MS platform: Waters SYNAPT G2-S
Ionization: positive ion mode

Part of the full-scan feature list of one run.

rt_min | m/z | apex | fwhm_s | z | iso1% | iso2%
1.62 | 286.140 | 8.9e3 | 6 | - | - | -
1.62 | 151.039 | 8.8e3 | 5 | - | - | -
1.62 | 179.070 | 7.3e3 | 7 | - | - | -
1.62 | 255.134 | 7.1e3 | 5 | - | - | -
1.62 | 383.153 | 6.7e3 | 6 | - | - | -
1.62 | 261.145 | 6.0e3 | 7 | - | - | -
1.62 | 205.097 | 5.5e3 | 6 | - | - | -
1.62 | 223.144 | 3.2e3 | 7 | - | - | -
1.62 | 310.177 | 3.2e3 | 6 | - | - | -
1.62 | 118.065 | 3.2e3 | 8 | - | - | -
1.62 | 267.098 | 3.0e3 | 8 | - | - | -
1.62 | 197.081 | 2.8e3 | 9 | - | - | -
1.62 | 259.115 | 2.8e3 | 8 | - | - | -
1.62 | 122.027 | 1.9e3 | 9 | - | - | -
1.62 | 341.171 | 1.5e3 | 11 | - | - | -
1.62 | 363.156 | 1.4e3 | 7 | - | - | -
1.62 | 183.102 | 1.1e3 | 16 | - | - | -
1.62 | 380.133 | 1.1e3 | 8 | - | - | -
1.62 | 396.128 | 1.1e3 | 7 | - | - | -
1.62 | 306.181 | 8.9e2 | 9 | - | - | -
1.62 | 252.087 | 7.4e2 | 14 | - | - | -
1.62 | 257.095 | 5.7e2 | 9 | - | - | -
1.65 | 313.139 | 7.0e3 | 5 | - | - | -
1.65 | 236.092 | 5.4e3 | 7 | - | - | -
1.65 | 167.118 | 5.2e3 | 4 | - | - | -
1.65 | 195.113 | 4.5e3 | 8 | - | - | -
1.65 | 198.077 | 3.9e3 | 6 | - | - | -
1.65 | 318.166 | 3.7e3 | 6 | - | - | -
1.65 | 258.080 | 3.6e3 | 7 | - | - | -
1.65 | 140.071 | 3.2e3 | 5 | - | - | -
1.65 | 277.118 | 3.0e3 | 8 | - | - | -
1.65 | 225.075 | 2.7e3 | 6 | - | - | -
1.65 | 301.175 | 2.5e3 | 7 | - | - | -
1.65 | 163.039 | 2.5e3 | 7 | - | - | -
1.65 | 203.082 | 2.1e3 | 6 | - | - | -
1.65 | 187.108 | 2.0e3 | 7 | - | - | -
1.65 | 200.128 | 1.9e3 | 6 | - | - | -
1.65 | 353.137 | 1.7e3 | 8 | - | - | -
1.65 | 204.087 | 1.3e3 | 9 | - | - | -
1.65 | 159.078 | 1.3e3 | 9 | - | - | -
1.65 | 337.176 | 1.1e3 | 13 | - | - | -
1.65 | 125.060 | 1.1e3 | 7 | - | - | -
1.65 | 254.150 | 9.5e2 | 11 | - | - | -
1.65 | 246.077 | 9.4e2 | 14 | - | - | -
1.65 | 235.144 | 9.0e2 | 14 | - | - | -
1.65 | 310.128 | 8.3e2 | 5 | - | - | -
1.65 | 207.101 | 6.3e2 | 5 | - | - | -
1.67 | 156.102 | 7.3e3 | 5 | - | - | -
1.67 | 253.155 | 6.4e3 | 5 | - | - | -
1.67 | 219.115 | 5.6e3 | 5 | - | - | -
1.67 | 287.160 | 5.2e3 | 5 | - | - | -
1.67 | 155.071 | 4.9e3 | 5 | - | - | -
1.67 | 178.086 | 4.3e3 | 5 | - | - | -
1.67 | 247.108 | 4.0e3 | 6 | - | - | -
1.67 | 239.139 | 3.7e3 | 5 | - | - | -
1.67 | 427.201 | 3.6e3 | 3 | - | - | -
1.67 | 241.155 | 3.1e3 | 5 | - | - | -
1.67 | 123.044 | 2.6e3 | 9 | - | - | -
1.67 | 439.170 | 2.2e3 | 8 | - | - | -
1.67 | 255.066 | 2.0e3 | 3 | - | - | -
1.67 | 282.145 | 1.8e3 | 3 | - | - | -
1.67 | 303.097 | 1.5e3 | 5 | - | - | -
1.67 | 228.134 | 1.4e3 | 4 | - | - | -
1.67 | 421.161 | 1.3e3 | 9 | - | - | -
1.67 | 202.088 | 1.2e3 | 11 | - | - | -
1.67 | 217.098 | 1.2e3 | 16 | - | - | -
1.67 | 218.082 | 1.1e3 | 6 | - | - | -
1.67 | 245.128 | 1.0e3 | 7 | - | - | -
1.67 | 361.146 | 7.7e2 | 8 | - | - | -
1.68 | 152.071 | 6.1e3 | 3 | - | - | -
1.68 | 125.071 | 4.0e3 | 6 | - | - | -
1.68 | 110.060 | 3.9e3 | 4 | - | - | -
1.68 | 374.144 | 2.2e3 | 10 | - | - | -
1.70 | 585.287 | 8.0e3 | 3 | - | - | -
1.70 | 244.155 | 6.4e3 | 8 | - | - | -
1.70 | 623.124 | 5.1e3 | 8 | - | - | -
1.70 | 310.146 | 3.1e3 | 8 | - | - | -
1.70 | 183.113 | 2.9e3 | 4 | - | - | -
1.70 | 310.212 | 2.2e3 | 4 | - | - | -
1.70 | 353.172 | 1.9e3 | 7 | - | - | -
1.70 | 284.148 | 1.4e3 | 5 | - | - | -
1.70 | 252.159 | 1.3e3 | 8 | - | - | -
1.70 | 258.135 | 1.0e3 | 7 | - | - | -
1.72 | 220.063 | 4.0e3 | 5 | - | - | -
1.72 | 270.145 | 3.9e3 | 4 | - | - | -
1.72 | 401.180 | 3.0e3 | 7 | - | - | -
1.72 | 401.238 | 3.0e3 | 4 | - | - | -
1.73 | 159.029 | 9.2e3 | 5 | - | - | -
1.73 | 166.086 | 8.2e3 | 7 | - | - | -
1.73 | 133.086 | 5.1e3 | 12 | - | - | -
1.73 | 223.096 | 4.7e3 | 5 | - | - | -
1.73 | 116.050 | 4.6e3 | 8 | - | - | -
1.73 | 272.095 | 4.4e3 | 3 | - | - | -
1.73 | 241.106 | 3.5e3 | 6 | - | - | -
1.73 | 208.061 | 3.3e3 | 4 | - | - | -
1.73 | 177.112 | 2.8e3 | 13 | - | - | -
1.73 | 278.104 | 1.8e3 | 3 | - | - | -
1.75 | 120.081 | 6.9e3 | 13 | - | - | -
1.75 | 273.076 | 3.7e3 | 4 | - | - | -
1.75 | 164.037 | 3.4e3 | 4 | - | - | -
